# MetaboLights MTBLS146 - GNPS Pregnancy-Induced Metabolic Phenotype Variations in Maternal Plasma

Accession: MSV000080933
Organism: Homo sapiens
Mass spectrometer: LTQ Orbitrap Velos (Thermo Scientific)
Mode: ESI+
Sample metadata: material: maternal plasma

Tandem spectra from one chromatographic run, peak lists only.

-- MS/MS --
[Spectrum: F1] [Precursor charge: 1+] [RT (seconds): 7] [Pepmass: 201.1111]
          Peak m/z Relative intensity
-------------------------------------
          101.1409                  4
          111.0612                 28
          129.0390                 92
          147.0526                  7
          154.9987                  4
          165.1223                  3
          169.0087                 21
          173.0830                  5
          183.0785                100

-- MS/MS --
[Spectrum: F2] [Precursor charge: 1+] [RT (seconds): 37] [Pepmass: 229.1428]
          Peak m/z Relative intensity
-------------------------------------
          111.1459                  6
          129.1006                 40
          141.0946                  5
          147.0632                 49
          193.1333                 11
          197.0899                  4
          211.1375                100

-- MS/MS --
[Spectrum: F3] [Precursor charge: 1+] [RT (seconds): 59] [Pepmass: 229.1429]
          Peak m/z Relative intensity
-------------------------------------
          101.1307                  3
          111.1003                  7
          129.1013                 36
          147.0822                 43
          193.1310                 12
          197.0242                  3
          211.1273                100

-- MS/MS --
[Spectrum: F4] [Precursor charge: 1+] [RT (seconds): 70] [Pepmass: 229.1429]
          Peak m/z Relative intensity
-------------------------------------
           83.1113                  4
          101.1387                  3
          111.0955                  7
          129.1016                 38
          141.0846                  4
          147.0560                 45
          193.1158                 13
          211.0900                100

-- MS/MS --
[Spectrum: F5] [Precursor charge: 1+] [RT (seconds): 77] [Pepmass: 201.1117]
          Peak m/z Relative intensity
-------------------------------------
          111.1326                 30
          129.1003                100
          147.1068                  6
          169.0100                 20
          173.0550                  5
          183.0921                 99

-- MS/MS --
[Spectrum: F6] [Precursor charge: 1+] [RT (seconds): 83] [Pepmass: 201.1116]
          Peak m/z Relative intensity
-------------------------------------
          111.1133                 33
          129.0848                 99
          147.0915                  7
          155.0131                  3
          165.1166                  3
          169.0275                 17
          173.0020                  3
          183.1113                100

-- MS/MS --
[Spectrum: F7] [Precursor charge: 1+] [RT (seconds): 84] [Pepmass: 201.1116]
          Peak m/z Relative intensity
-------------------------------------
          101.0846                  4
          111.0631                 28
          129.0576                 97
          147.0980                  7
          169.0023                 14
          183.1034                100

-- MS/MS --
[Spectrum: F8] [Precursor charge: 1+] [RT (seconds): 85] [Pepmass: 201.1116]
          Peak m/z Relative intensity
-------------------------------------
          101.1339                  3
          111.0860                 30
          129.0600                100
          147.1205                  6
          155.0363                  3
          168.9915                 17
          173.0258                  4
          183.0688                 97

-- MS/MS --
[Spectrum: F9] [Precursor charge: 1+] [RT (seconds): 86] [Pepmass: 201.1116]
          Peak m/z Relative intensity
-------------------------------------
          101.1265                  4
          111.0864                 28
          129.0638                 96
          147.0962                  7
          155.0341                  6
          169.0209                 18
          173.0861                  4
          183.0955                100

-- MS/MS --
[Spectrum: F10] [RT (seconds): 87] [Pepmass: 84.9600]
          Peak m/z Relative intensity
-------------------------------------
           57.0265                100
           59.0195                  3
           67.0326                 39
           69.0493                  7

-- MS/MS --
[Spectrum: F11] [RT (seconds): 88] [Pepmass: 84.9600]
          Peak m/z Relative intensity
-------------------------------------
           54.9337                 18
           59.0289                  9
           60.0842                 12
           67.0690                100

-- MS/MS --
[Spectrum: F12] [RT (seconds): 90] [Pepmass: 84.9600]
          Peak m/z Relative intensity
-------------------------------------
           55.1610                 21
           56.2937                 15
           57.0038                 75
           59.0842                  5
           67.0604                100

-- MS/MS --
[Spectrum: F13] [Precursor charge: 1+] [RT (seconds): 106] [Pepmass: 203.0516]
          Peak m/z Relative intensity
-------------------------------------
           81.0104                 13
           82.9828                 24
          142.9726                100
          185.1104                 17

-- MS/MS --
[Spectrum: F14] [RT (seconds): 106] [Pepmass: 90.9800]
          Peak m/z Relative intensity
-------------------------------------
           62.1390                 15
           71.2881                 12
           72.0655                  4
           73.0796                100

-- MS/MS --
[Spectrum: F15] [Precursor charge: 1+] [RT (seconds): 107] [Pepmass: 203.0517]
          Peak m/z Relative intensity
-------------------------------------
           81.1079                 13
           82.9963                 18
          143.0217                100
          157.1458                  7
          185.1445                 20

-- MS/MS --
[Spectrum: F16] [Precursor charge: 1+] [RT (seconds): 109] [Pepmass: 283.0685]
          Peak m/z Relative intensity
-------------------------------------
          152.9587                 45
          165.0051                  4
          214.8272                 19
          217.1490                 17
          219.1736                 16
          222.9950                 10
          224.8921                 10
          239.0898                100
          240.1352                  4
          244.9971                  7
          247.0464                  8

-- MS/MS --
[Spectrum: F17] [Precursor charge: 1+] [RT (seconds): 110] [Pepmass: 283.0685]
          Peak m/z Relative intensity
-------------------------------------
          140.9689                  4
          153.0083                 38
          157.1282                  6
          214.8591                 14
          217.1008                 16
          219.1964                 12
          222.9436                  6
          224.9582                 10
          239.0264                100
          240.0955                  7
          244.9602                  7
          246.8860                  6

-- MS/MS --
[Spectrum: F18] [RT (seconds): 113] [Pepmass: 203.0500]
          Peak m/z Relative intensity
-------------------------------------
           72.0955                  4
           83.0686                 11
          143.0446                100
          159.0624                 10
          170.9968                  8
          185.0460                 45

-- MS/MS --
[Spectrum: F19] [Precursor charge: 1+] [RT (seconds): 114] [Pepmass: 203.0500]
          Peak m/z Relative intensity
-------------------------------------
           62.9174                  4
           81.0309                 10
           83.0751                 12
          113.1041                  8
          133.0853                  4
          143.1429                100
          158.1181                  7
          184.9510                 22

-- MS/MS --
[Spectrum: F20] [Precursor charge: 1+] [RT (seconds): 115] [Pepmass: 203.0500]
          Peak m/z Relative intensity
-------------------------------------
           83.0383                  7
          113.0932                 12
          115.1448                 14
          116.0859                 18
          143.1185                100
          158.1815                 68
          175.0087                  3
          185.0529                 35

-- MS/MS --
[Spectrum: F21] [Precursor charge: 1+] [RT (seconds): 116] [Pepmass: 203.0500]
          Peak m/z Relative intensity
-------------------------------------
           88.1190                 55
          116.1393                 55
          133.1689                 29
          143.1189                 71
          158.1529                100
          160.1143                  4
          172.1104                 85
          175.1398                 13
          185.1912                 18

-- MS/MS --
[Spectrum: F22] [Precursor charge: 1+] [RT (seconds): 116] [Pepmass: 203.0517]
          Peak m/z Relative intensity
-------------------------------------
           83.1193                  4
          112.1344                  4
          115.1557                 30
          116.1087                 58
          133.0637                 32
          143.1251                 44
          158.1118                 91
          172.0897                100
          185.0557                 22

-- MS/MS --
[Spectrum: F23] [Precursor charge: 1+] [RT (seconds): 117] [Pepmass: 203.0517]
          Peak m/z Relative intensity
-------------------------------------
          113.1124                  3
          115.1494                 31
          116.1418                 49
          158.1393                 65
          172.1638                100
          175.0871                  4
          185.1397                 23
          186.1250                  5

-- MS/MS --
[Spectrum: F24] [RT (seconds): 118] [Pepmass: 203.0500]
          Peak m/z Relative intensity
-------------------------------------
          115.0551                 20
          116.0673                 28
          125.1454                 12
          133.0817                 49
          143.0866                 32
          158.1066                 62
          159.1395                  4
          172.0754                100
          185.0975                 26
          186.1071                  9

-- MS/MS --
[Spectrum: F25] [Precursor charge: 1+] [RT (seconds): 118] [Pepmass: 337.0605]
          Peak m/z Relative intensity
-------------------------------------
          132.0623                  8
          138.1168                  7
          146.0391                  5
          160.0822                  3
          175.1046                 24
          178.0488                  4
          203.0932                100
          204.0008                 66
          217.0837                 60
          221.0910                 14
          233.0912                 21
          247.1392                 92
          275.1069                  8
          279.1231                 62
          291.1234                 13
          293.1630                  9

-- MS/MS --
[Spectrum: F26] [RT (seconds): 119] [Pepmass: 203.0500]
          Peak m/z Relative intensity
-------------------------------------
          100.1062                 27
          115.1472                 27
          116.1148                 56
          125.1463                 15
          126.1263                 23
          133.1230                 41
          143.0304                 49
          158.1460                 72
          159.1310                  5
          172.0798                100
          175.0511                  3
          185.1193                 25
          186.1456                 12

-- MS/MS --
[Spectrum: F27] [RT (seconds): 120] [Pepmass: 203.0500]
          Peak m/z Relative intensity
-------------------------------------
           81.0260                  6
           82.9428                  7
           88.0844                 43
          100.0906                 51
          113.1361                  8
          116.0790                 62
          125.1551                 21
          133.0786                 66
          143.1151                 58
          158.1270                 76
          159.9859                  4
          165.0528                  3
          172.0753                100
          175.1259                  4
          185.0471                 94
          186.1277                 10

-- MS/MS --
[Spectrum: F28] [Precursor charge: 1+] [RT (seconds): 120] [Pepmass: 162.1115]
          Peak m/z Relative intensity
-------------------------------------
           60.0866                 99
           85.0301                  7
          102.1232                 27
          103.0816                100

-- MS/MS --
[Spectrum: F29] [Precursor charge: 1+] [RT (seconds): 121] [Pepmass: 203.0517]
          Peak m/z Relative intensity
-------------------------------------
           88.0821                 22
          100.1049                 23
          115.1126                 20
          116.1423                 52
          143.1305                100
          145.0149                  5
          150.1931                  4
          158.1958                 64
          172.0591                 52
          185.1734                 69
          186.1942                  6

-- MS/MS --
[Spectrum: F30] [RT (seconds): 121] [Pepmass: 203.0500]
          Peak m/z Relative intensity
-------------------------------------
           81.0109                  4
           83.0863                  5
          143.0356                100
          144.0280                  4
          158.1618                 44
          160.0326                  5
          172.1545                 45
          185.1606                 37
          186.1351                 10
